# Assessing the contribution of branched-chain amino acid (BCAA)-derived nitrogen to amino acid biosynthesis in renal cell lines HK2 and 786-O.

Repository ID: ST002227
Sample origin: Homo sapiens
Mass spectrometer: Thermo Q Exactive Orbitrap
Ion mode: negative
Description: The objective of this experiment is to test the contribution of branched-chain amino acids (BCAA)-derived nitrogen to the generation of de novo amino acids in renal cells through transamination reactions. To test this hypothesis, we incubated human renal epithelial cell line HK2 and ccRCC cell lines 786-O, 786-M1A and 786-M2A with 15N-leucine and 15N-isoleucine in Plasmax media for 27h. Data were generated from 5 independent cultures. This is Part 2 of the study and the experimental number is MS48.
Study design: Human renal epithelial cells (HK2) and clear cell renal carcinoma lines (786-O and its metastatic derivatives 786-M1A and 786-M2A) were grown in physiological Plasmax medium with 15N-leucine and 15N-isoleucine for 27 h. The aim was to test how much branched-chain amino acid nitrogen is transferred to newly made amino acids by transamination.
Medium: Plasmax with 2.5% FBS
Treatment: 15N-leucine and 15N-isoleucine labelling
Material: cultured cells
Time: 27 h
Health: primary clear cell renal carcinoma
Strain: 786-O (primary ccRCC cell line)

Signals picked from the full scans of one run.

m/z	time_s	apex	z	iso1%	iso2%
122.967	969	1.5e5	-	-	-
78.959	971	1.7e5	-	-	-
125.900	972	2.0e5	-	-	-
140.919	972	1.9e5	-	-	-
105.936	973	7.3e5	-	-	-
76.970	973	2.3e5	-	-	-
89.024	973	2.2e5	-	-	-
117.928	974	2.9e5	-	-	-
94.993	976	6.7e5	-	-	-
78.919	976	2.0e5	-	-	-
156.943	977	6.5e5	-	-	-
105.936	982	6.4e5	-	-	-
80.917	982	2.6e5	-	-	-
271.017	982	2.0e5	2	36	-
123.902	983	5.5e5	-	-	-
361.691	983	2.8e5	3	72	-
271.267	983	1.7e5	2	21	-
99.926	983	1.4e5	-	-	-
144.975	987	6.2e5	-	-	-
117.928	987	3.0e5	-	-	-
125.900	987	2.2e5	-	-	-
543.040	987	9.7e4	-	-	-
94.993	988	6.8e5	-	-	-
84.009	988	6.0e5	-	-	-
95.980	991	3.3e5	-	-	-
89.024	991	2.1e5	-	-	-
129.092	992	5.8e5	-	-	-
362.358	992	1.1e5	-	-	-
80.917	993	2.5e5	-	-	-
99.926	993	1.3e5	-	-	-
123.902	996	5.6e5	-	-	-
80.012	996	2.3e5	-	-	-
146.966	997	7.7e5	-	-	-
156.943	1000	7.3e5	-	-	-
80.917	1001	2.5e5	-	-	-
117.928	1005	2.3e5	-	-	-
93.019	1006	1.1e5	-	-	-
156.943	1007	8.5e5	-	-	-
123.902	1009	5.5e5	-	-	-
89.024	1009	2.3e5	-	-	-
99.926	1009	1.3e5	-	-	-
138.019	1010	4.2e5	-	-	-
78.919	1010	2.1e5	-	-	-
76.970	1010	2.1e5	-	-	-
125.900	1011	1.9e5	-	-	-
94.993	1013	7.7e5	-	-	-
121.029	1013	6.2e5	-	-	-
146.966	1014	6.3e5	-	-	-
117.928	1014	2.7e5	-	-	-
115.040	1014	2.1e5	-	-	-
134.961	1016	2.0e5	-	-	-
115.040	1019	2.0e5	-	-	-
156.943	1020	8.9e5	-	-	-
76.970	1020	2.1e5	-	-	-
146.966	1023	7.0e5	-	-	-
94.993	1024	8.2e5	-	-	-
125.900	1025	2.0e5	-	-	-
101.024	1027	1.9e5	-	-	-
95.980	1028	3.1e5	-	-	-
89.024	1028	2.6e5	-	-	-
116.959	1028	1.5e5	-	-	-
84.009	1029	6.8e5	-	-	-
123.902	1029	6.1e5	-	-	-
138.019	1029	4.3e5	-	-	-
80.917	1029	2.2e5	-	-	-
96.977	1031	2.3e5	-	-	-
94.993	1032	8.5e5	-	-	-
95.980	1036	2.8e5	-	-	-
157.123	1037	9.0e5	-	-	-
105.936	1037	8.3e5	-	-	-
123.902	1037	7.0e5	-	-	-
121.029	1037	6.3e5	-	-	-
167.851	1037	3.7e5	-	-	-
125.900	1037	2.4e5	-	-	-
120.972	1037	2.0e5	-	-	-
169.849	1038	5.5e5	-	-	-
96.988	1038	4.0e5	-	-	-
171.847	1038	1.7e5	-	-	-
105.936	1041	1.0e6	-	-	-
180.957	1041	2.6e5	-	-	-
140.965	1041	2.0e5	-	-	-
200.932	1041	9.5e4	-	-	-
246.929	1042	2.9e5	-	-	-
196.935	1042	2.8e5	-	-	-
122.962	1042	1.3e5	-	-	-
134.985	1042	1.1e5	-	-	-
158.944	1043	3.8e5	-	-	-
200.957	1043	2.1e5	-	-	-
122.971	1043	1.0e5	-	-	-
84.009	1044	6.8e5	-	-	-
85.029	1044	2.7e5	-	-	-
306.897	1044	2.3e5	-	-	-
118.951	1044	2.1e5	-	-	-
107.050	1044	1.9e5	-	-	-
246.897	1044	1.8e5	-	-	-
184.976	1044	1.7e5	-	-	-
288.886	1044	1.6e5	-	-	-
352.893	1044	1.4e5	-	-	-
438.865	1044	1.4e5	-	-	-
330.880	1046	2.7e5	-	-	-
82.973	1046	2.6e5	-	-	-
434.843	1047	6.5e5	-	-	-
207.953	1047	5.5e5	-	-	-
383.888	1047	4.7e5	-	-	-
500.815	1047	3.9e5	-	-	-
436.844	1047	3.3e5	-	-	-
146.979	1047	3.2e5	-	-	-
264.908	1047	3.1e5	-	-	-
100.982	1047	2.9e5	-	-	-
266.929	1047	2.7e5	-	-	-
580.310	1047	2.2e5	-	-	-
304.900	1047	9.7e4	-	-	-
237.932	1048	9.7e5	-	-	-
482.870	1048	7.6e5	-	-	-
489.853	1048	6.4e5	-	-	-
102.990	1048	6.1e5	-	-	-
164.977	1048	5.8e5	-	-	-
99.006	1048	5.3e5	-	-	-
417.855	1048	5.0e5	-	-	-
230.947	1048	4.1e5	-	-	-
408.883	1048	4.1e5	-	-	-
274.926	1048	3.0e5	-	-	-
244.963	1048	2.8e5	-	-	-
400.832	1048	2.7e5	-	-	-
356.885	1048	2.2e5	-	-	-
83.726	1048	2.1e5	-	-	-
323.882	1048	1.1e5	-	-	-
227.948	1048	1.1e5	-	-	-
418.866	1048	9.8e4	-	-	-
168.972	1050	1.0e6	-	-	-
397.859	1050	8.2e5	-	-	-
150.962	1050	8.0e5	-	-	-
526.827	1050	7.6e5	-	-	-
666.279	1050	6.7e5	-	-	-
613.297	1050	6.7e5	-	-	-
696.779	1050	5.4e5	-	-	-
560.315	1050	5.2e5	2	55	-
224.915	1050	4.3e5	-	-	-
187.955	1050	4.0e5	-	-	-
359.891	1050	3.5e5	-	-	-
508.848	1050	3.4e5	-	-	-
253.927	1050	3.2e5	-	-	-
138.998	1050	3.1e5	-	-	-
128.980	1050	2.8e5	-	-	-
124.983	1050	2.5e5	-	-	-
100.974	1050	2.5e5	-	-	-
271.937	1050	2.3e5	-	-	-
180.970	1050	2.2e5	-	-	-
199.955	1050	2.1e5	-	-	-
147.962	1050	1.3e5	-	-	-
576.801	1050	1.2e5	-	-	-
480.852	1050	1.2e5	-	-	-
354.924	1050	1.1e5	-	-	-
419.865	1050	1.1e5	-	-	-
303.901	1050	1.1e5	-	-	-
311.930	1050	8.7e4	-	-	-
468.855	1051	9.7e5	-	-	-
291.895	1051	7.8e5	-	-	-
601.805	1051	7.2e5	-	-	-
295.405	1051	6.8e5	-	-	-
82.974	1051	5.5e5	-	-	-
388.887	1051	4.6e5	-	-	-
211.952	1051	4.6e5	-	-	-
674.794	1051	4.5e5	-	-	-
522.862	1051	4.4e5	-	-	-
707.769	1051	4.2e5	-	-	-
555.824	1051	3.9e5	-	-	-
574.819	1051	3.8e5	-	-	-
588.834	1051	3.6e5	-	-	-
686.276	1051	3.6e5	2	80	-
370.872	1051	3.5e5	-	-	-
165.973	1051	3.3e5	-	-	-
739.258	1051	2.6e5	-	-	-
100.219	1051	2.2e5	-	-	-
315.401	1051	2.2e5	-	-	-
142.996	1051	1.2e5	-	-	-
394.850	1052	9.4e5	-	-	-
344.876	1052	7.8e5	-	-	-
250.939	1052	7.4e5	-	-	-
311.891	1052	5.8e5	-	-	-
303.909	1052	4.4e5	-	-	-
462.868	1052	4.3e5	-	-	-
643.796	1052	4.1e5	-	-	-
450.841	1052	3.9e5	-	-	-
431.868	1052	3.8e5	-	-	-
568.831	1052	3.5e5	-	-	-
633.294	1052	3.5e5	-	-	-
454.351	1052	3.3e5	-	-	-
503.824	1052	3.3e5	-	-	-
621.814	1052	3.2e5	-	-	-
719.261	1052	2.8e5	-	-	-
183.983	1052	2.7e5	-	-	-
85.986	1052	1.3e5	-	-	-
537.831	1052	1.3e5	-	-	-
278.928	1052	1.2e5	-	-	-
540.807	1052	1.1e5	-	-	-
84.991	1053	7.7e5	-	-	-
100.001	1053	6.9e5	-	-	-
364.873	1053	6.6e5	-	-	-
293.919	1053	3.1e5	-	-	-
